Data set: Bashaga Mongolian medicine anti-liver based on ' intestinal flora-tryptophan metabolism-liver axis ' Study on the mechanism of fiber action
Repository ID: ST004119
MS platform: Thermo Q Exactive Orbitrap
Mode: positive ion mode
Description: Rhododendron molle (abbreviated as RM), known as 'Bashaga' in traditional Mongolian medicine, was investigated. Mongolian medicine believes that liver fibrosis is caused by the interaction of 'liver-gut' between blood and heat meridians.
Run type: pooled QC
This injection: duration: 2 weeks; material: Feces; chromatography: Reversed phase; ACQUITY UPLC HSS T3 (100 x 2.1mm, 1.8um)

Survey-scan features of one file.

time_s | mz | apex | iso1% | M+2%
557 | 107.0860 | 5.2e5 | - | -
557 | 417.3367 | 4.9e5 | - | -
557 | 488.3109 | 4.7e5 | - | -
557 | 151.1120 | 4.3e5 | - | -
557 | 165.1276 | 4.0e5 | - | -
557 | 399.3591 | 3.9e5 | - | -
557 | 137.1326 | 3.7e5 | - | -
557 | 174.9570 | 3.7e5 | - | -
557 | 513.3567 | 3.6e5 | - | -
557 | 275.2007 | 3.6e5 | - | -
557 | 559.3969 | 3.3e5 | - | -
557 | 803.5228 | 3.3e5 | 107 | -
557 | 181.9884 | 3.1e5 | - | -
557 | 223.1694 | 2.4e5 | - | -
557 | 759.9986 | 2.3e5 | - | -
557 | 627.4233 | 2.3e5 | - | -
557 | 469.2931 | 2.2e5 | - | -
557 | 151.1483 | 2.2e5 | - | -
559 | 737.5027 | 2.2e6 | 42 | -
559 | 318.6948 | 2.2e6 | 52 | -
559 | 428.1521 | 1.7e6 | - | -
559 | 595.3977 | 1.5e6 | 51 | -
559 | 234.1984 | 1.3e6 | - | -
559 | 629.4393 | 1.3e6 | 52 | -
559 | 497.3604 | 1.2e6 | 46 | -
559 | 631.4542 | 1.2e6 | 30 | -
559 | 629.4747 | 1.0e6 | 33 | -
559 | 235.2059 | 9.9e5 | - | -
559 | 395.3676 | 9.0e5 | 33 | -
559 | 393.3518 | 8.7e5 | - | -
559 | 459.3832 | 8.1e5 | - | -
559 | 602.3348 | 7.6e5 | - | -
559 | 647.4499 | 7.2e5 | - | -
559 | 645.4342 | 6.7e5 | - | -
559 | 531.3659 | 6.4e5 | - | -
559 | 661.4646 | 6.2e5 | - | -
559 | 293.2111 | 4.7e5 | - | -
559 | 381.3155 | 4.4e5 | - | -
559 | 863.5258 | 4.1e5 | 57 | -
559 | 651.4801 | 3.2e5 | - | -
